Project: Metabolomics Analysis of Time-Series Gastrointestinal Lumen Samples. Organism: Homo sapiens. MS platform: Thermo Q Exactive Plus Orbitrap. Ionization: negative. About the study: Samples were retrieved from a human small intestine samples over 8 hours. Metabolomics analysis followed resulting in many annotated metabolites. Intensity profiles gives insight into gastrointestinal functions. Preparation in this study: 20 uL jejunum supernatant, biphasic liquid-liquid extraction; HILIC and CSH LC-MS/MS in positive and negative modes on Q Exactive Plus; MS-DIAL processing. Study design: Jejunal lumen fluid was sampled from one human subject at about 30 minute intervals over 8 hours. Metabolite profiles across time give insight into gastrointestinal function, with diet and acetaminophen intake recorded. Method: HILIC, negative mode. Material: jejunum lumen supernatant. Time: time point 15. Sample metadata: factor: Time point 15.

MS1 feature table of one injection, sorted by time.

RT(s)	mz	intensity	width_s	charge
347	591.3525	9.7e4	2	-
347	235.0714	8.3e4	4	-
347	464.3002	1.8e5	4	1
347	331.0118	1.6e5	3	1
348	114.0293	3.9e5	2	-
348	307.6263	1.3e5	3	2
348	620.3031	4.1e5	2	1
348	584.2319	2.9e5	3	1
348	482.2922	2.4e5	2	1
348	284.0224	2.4e5	5	1
348	162.8375	2.3e5	2	-
348	160.8404	2.2e5	3	-
348	70.1548	1.3e5	3	-
348	62.4724	1.1e5	2	-
348	301.6261	1.0e5	2	2
348	560.2342	9.5e4	2	1
348	607.3097	9.2e4	2	1
348	606.2877	7.8e4	2	-
349	293.0869	5.3e5	3	1
349	97.0027	2.8e5	3	-
349	480.3084	1.3e5	2	1
349	158.0324	7.2e4	3	-
349	329.0634	3.5e5	5	1
349	250.0711	3.0e5	5	1
349	339.0920	2.6e5	3	1
349	527.2121	1.0e5	2	1
349	225.0229	8.6e4	3	-
349	116.9269	2.8e5	22	-
349	478.2925	8.2e4	2	1
349	625.3707	7.4e4	3	1
350	305.0900	1.3e5	3	-
350	211.0712	2.5e5	6	-
350	315.1188	2.0e5	3	1
351	509.3104	1.3e5	4	1
351	404.1813	1.1e5	3	1
351	657.3301	9.3e4	2	1
351	476.2767	9.1e4	2	-
351	140.9845	8.7e4	11	-
352	175.0597	7.9e4	8	-
352	348.1765	3.8e5	3	2
352	193.0489	1.1e5	16	-
352	837.2461	1.0e5	5	1
352	514.2827	3.0e5	3	1
352	247.0272	1.9e5	4	1
352	452.2769	1.5e5	2	1
352	395.0969	8.5e4	33	-
353	355.1662	3.0e5	3	2
353	213.0864	2.1e5	7	1
353	278.6054	1.1e5	2	2
353	572.3247	2.5e5	3	1
354	489.2690	4.3e5	2	1
354	266.6055	2.8e5	2	2
354	552.3752	2.6e5	2	1
354	517.2193	2.6e5	3	1
354	542.3141	2.5e5	3	1
354	311.1392	1.5e5	3	1
354	221.0655	1.2e5	8	1
354	491.2856	1.0e5	2	1
354	549.2305	8.6e4	3	1
355	296.0989	1.6e5	3	-
355	217.0341	1.3e5	33	-
355	441.3071	1.2e5	2	1
355	194.0445	1.2e5	5	-
355	378.2152	4.2e5	3	1
355	160.0600	2.4e5	10	1
355	227.0549	1.8e5	7	1
355	460.2689	1.1e5	3	1
355	335.1508	7.8e4	2	2
356	61.9868	2.4e5	3	-
356	308.6341	1.5e5	3	2
356	84.0075	1.1e5	12	-
357	112.9840	3.6e5	21	-
357	163.0597	1.1e5	4	-
357	422.0539	8.7e4	3	-
357	423.0590	2.4e5	3	1
357	217.0705	1.0e5	6	-
358	61.9868	2.1e5	10	-
358	257.0424	1.1e5	8	-
358	165.0178	8.6e4	34	-
359	97.0027	2.5e5	2	-
359	271.0815	1.6e5	25	-
359	116.0238	9.7e4	31	-
359	336.1584	3.2e5	3	2
359	725.3916	1.9e5	4	1
359	553.2274	9.8e4	2	1
360	470.2968	5.1e5	2	1
360	551.3210	1.4e5	2	1
360	218.1035	7.6e4	3	-
360	114.0293	1.6e5	8	-
360	250.0184	1.2e5	13	-
360	99.0184	9.0e4	11	-
360	229.0334	7.4e4	9	-
360	457.0809	1.0e5	6	1
360	183.0146	8.8e4	11	-
360	220.0603	8.5e4	4	-
360	261.0871	8.5e4	4	1
361	97.0027	3.0e5	6	1
361	498.3284	1.9e5	2	1
361	713.3511	9.7e4	2	1
362	327.9324	7.4e4	11	-
362	314.1136	2.5e5	3	1
362	186.0273	8.0e4	10	-
363	275.1128	2.6e5	34	-
363	262.6195	1.8e5	3	2
363	239.0550	1.5e5	6	1
363	596.1468	1.1e5	14	1
363	721.3641	1.7e5	2	1
363	94.9791	1.2e5	2	-
363	325.9348	1.0e5	13	-
363	286.6029	7.8e4	2	2
364	489.2691	2.9e5	2	1
364	111.0296	1.7e5	10	-
364	491.2273	2.8e5	2	1
364	419.2275	1.1e5	2	1
365	510.2515	1.9e5	2	1
365	140.9845	1.0e5	16	-
365	657.3298	8.8e4	3	1
365	368.1334	3.2e5	3	1
365	489.2116	1.8e5	3	1
365	414.1393	1.7e5	3	1
365	348.1764	1.0e5	2	-
365	324.0244	9.8e4	3	-
365	404.1104	9.1e4	3	-
366	723.3795	5.3e5	3	1
366	338.1478	3.7e5	3	1
366	277.0238	2.1e5	3	-
366	410.0801	1.2e5	3	-
366	258.1450	7.1e4	2	-
366	549.1459	4.3e5	3	1
367	180.0513	5.4e5	3	1
367	465.2478	2.2e5	2	1
367	413.2756	9.6e4	2	1
367	116.9272	2.3e5	3	-
367	272.0881	1.2e5	3	-
367	75.0072	8.5e4	22	-
368	132.8662	5.1e5	7	-
368	61.9868	1.8e5	2	-
368	190.0707	6.0e5	3	1
368	226.0476	2.8e5	3	-
368	293.0869	1.5e5	3	1
368	329.0633	1.1e5	3	1
368	236.0765	1.1e5	3	-
368	160.8405	8.1e4	14	-
368	362.1559	7.7e4	2	2
369	411.0592	9.1e4	2	-
369	383.0738	7.8e4	3	-
369	433.1126	7.5e4	26	1
369	339.0920	7.1e4	4	-
369	187.9404	3.4e5	42	-
369	191.0547	3.1e5	33	-
369	229.0706	2.5e5	4	1
369	243.0500	1.5e5	6	1
369	228.0496	8.5e4	3	-
369	162.8375	7.6e4	14	-
369	173.0440	9.3e4	25	-
370	61.9868	1.9e5	3	-
370	159.0284	1.4e5	5	-
370	443.1545	1.1e5	2	1
370	179.0547	9.1e4	19	-
370	443.1908	1.5e5	3	1
370	275.1030	1.1e5	3	1
370	307.1057	7.5e4	3	-
371	215.0315	1.6e5	7	-
371	421.1868	8.3e4	2	1
371	207.0498	7.7e4	42	-
371	415.2337	7.4e4	2	1
371	480.2951	9.6e4	2	1
371	363.1637	9.3e4	2	2
371	138.0181	8.8e4	41	-
371	116.0238	8.7e4	9	-
372	528.2622	5.0e5	2	1
372	337.0918	3.9e5	6	1
372	495.2947	1.0e5	2	1
372	87.0071	7.9e4	3	-
372	279.1470	1.7e5	4	1
372	65.0129	1.4e5	4	-
372	232.9301	1.1e5	41	-
372	100.9320	3.2e5	7	-
373	241.0707	2.1e5	3	1
373	328.1608	3.8e5	2	2
373	263.0794	2.0e5	2	1
373	455.2134	7.4e4	1	-
374	399.2596	7.3e4	2	-
374	692.4112	1.5e5	2	1
374	191.0183	1.1e5	2	-
374	527.2943	7.5e4	2	-
374	532.2886	1.5e5	2	-
375	116.3282	4.1e5	3	-
375	461.5536	2.3e5	2	-
375	116.5787	7.5e4	3	-
375	500.2770	1.8e5	3	-
376	564.2257	2.1e5	2	-
376	116.5764	1.3e5	3	-
377	287.6107	2.0e5	2	-
377	122.0845	1.7e5	2	-
377	511.0821	1.5e5	1	-
378	128.8243	3.3e5	2	-
378	526.2464	3.2e5	2	-
378	496.2721	2.0e5	2	-
378	446.2891	1.7e5	2	-
